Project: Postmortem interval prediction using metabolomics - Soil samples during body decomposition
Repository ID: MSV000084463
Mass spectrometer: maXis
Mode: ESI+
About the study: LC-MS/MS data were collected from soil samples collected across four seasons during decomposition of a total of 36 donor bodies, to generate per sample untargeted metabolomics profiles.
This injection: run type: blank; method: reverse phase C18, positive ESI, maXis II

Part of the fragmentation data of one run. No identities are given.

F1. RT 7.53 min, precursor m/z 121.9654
121.004 14
121.966 100
122.018 6
122.056 4

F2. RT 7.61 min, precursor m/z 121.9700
121.919 11
121.948 11
121.971 100

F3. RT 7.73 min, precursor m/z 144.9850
103.958 26
121.967 76
122.047 2
122.971 2
123.948 3
123.970 5
131.930 2
131.964 10
142.864 3
144.985 100

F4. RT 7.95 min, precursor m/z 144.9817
98.954 2
103.956 11
104.944 2
121.965 88
122.973 3
123.968 6
131.960 16
133.966 3
144.981 100

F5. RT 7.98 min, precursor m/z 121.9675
121.933 27
121.968 100
122.010 8
122.093 24

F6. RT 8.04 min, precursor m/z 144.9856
103.956 14
121.967 52
122.970 1
123.967 6
131.966 5
144.987 100

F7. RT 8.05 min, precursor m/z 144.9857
81.076 2
103.937 3
103.958 16
105.961 2
121.864 2
121.968 91
122.966 5
131.962 9
144.987 100

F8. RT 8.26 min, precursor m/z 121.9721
103.959 16
121.973 100

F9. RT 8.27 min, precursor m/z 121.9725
77.034 11
104.962 11
121.972 100

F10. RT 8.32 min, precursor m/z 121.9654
100.950 15
103.958 10
121.968 100

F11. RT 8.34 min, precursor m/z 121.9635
103.953 20
120.353 4
121.966 100

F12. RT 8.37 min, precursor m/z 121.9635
100.948 8
103.953 12
104.042 21
121.963 100

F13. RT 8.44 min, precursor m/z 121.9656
121.915 15
121.944 20
121.968 100
122.032 4

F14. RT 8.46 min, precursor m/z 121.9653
103.960 10
121.964 100

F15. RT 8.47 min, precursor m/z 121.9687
103.959 14
121.971 100

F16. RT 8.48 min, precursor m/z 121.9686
103.949 21
121.969 100

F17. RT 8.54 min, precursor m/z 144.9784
103.940 5
103.955 10
121.908 1
121.963 63
123.962 3
131.958 11
144.979 100

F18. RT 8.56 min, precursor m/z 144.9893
103.947 3
103.963 6
121.935 3
121.972 100
123.965 3
131.962 13
144.990 80

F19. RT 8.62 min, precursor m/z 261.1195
205.031 100

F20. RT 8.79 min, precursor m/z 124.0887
123.018 3
123.081 4
123.968 42
124.021 3
124.048 9
124.064 13
124.089 100

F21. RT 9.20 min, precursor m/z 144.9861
103.958 12
120.974 2
121.918 2
121.969 87
122.973 3
131.966 17
144.985 100

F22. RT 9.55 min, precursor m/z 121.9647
103.953 20
121.965 100

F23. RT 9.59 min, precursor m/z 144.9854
103.934 4
103.957 11
121.969 86
122.974 3
123.966 4
131.964 17
144.985 100

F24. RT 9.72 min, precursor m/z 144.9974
103.966 4
121.980 76
122.979 3
123.977 5
131.977 10
144.998 100

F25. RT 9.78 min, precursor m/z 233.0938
190.915 100

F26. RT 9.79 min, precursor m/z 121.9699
103.952 11
121.971 100

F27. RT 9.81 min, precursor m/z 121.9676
103.958 7
121.966 100

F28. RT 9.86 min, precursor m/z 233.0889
192.896 100
225.061 96

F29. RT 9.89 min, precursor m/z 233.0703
107.964 6
184.885 4
185.883 2
233.069 100

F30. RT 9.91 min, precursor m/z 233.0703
172.106 71
177.086 100
185.886 65
190.881 52

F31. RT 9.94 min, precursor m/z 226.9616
90.952 5
90.980 100
108.979 6
158.943 18
158.970 55
159.967 5
177.000 9
184.994 7
205.007 6
226.963 22

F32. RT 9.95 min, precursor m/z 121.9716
90.953 8
100.951 5
103.934 5
103.952 4
103.963 6
110.908 4
113.967 24
121.969 100

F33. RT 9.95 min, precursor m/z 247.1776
124.060 5
124.093 100
124.119 6
143.898 5
165.118 14
189.121 15
206.154 19
207.260 7
220.924 5
222.897 2

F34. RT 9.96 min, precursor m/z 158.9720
116.956 15
116.978 43
117.966 27
129.030 19
131.931 14
141.966 18
148.969 100

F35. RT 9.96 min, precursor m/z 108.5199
81.940 50
98.015 100

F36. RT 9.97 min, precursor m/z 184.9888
114.960 30
116.964 14
117.985 12
132.968 16
140.999 18
143.965 24
160.974 17
161.972 100
179.979 70
184.989 34

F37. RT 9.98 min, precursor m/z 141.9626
88.917 19
88.938 17
90.952 31
97.972 100
106.945 14
108.967 12
113.967 33
116.974 13
124.953 27
131.973 68

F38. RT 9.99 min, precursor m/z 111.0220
84.944 33
87.004 50
96.009 49
98.962 27
99.017 25
99.950 32
100.014 100
101.015 31
109.018 80
111.019 19

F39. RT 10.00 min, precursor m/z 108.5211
90.952 55
99.949 36
105.003 74
106.963 100

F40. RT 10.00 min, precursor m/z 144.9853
103.958 20
104.009 6
116.979 6
121.968 100
122.024 9
122.942 5
131.946 5
131.967 11
132.962 7
144.985 88
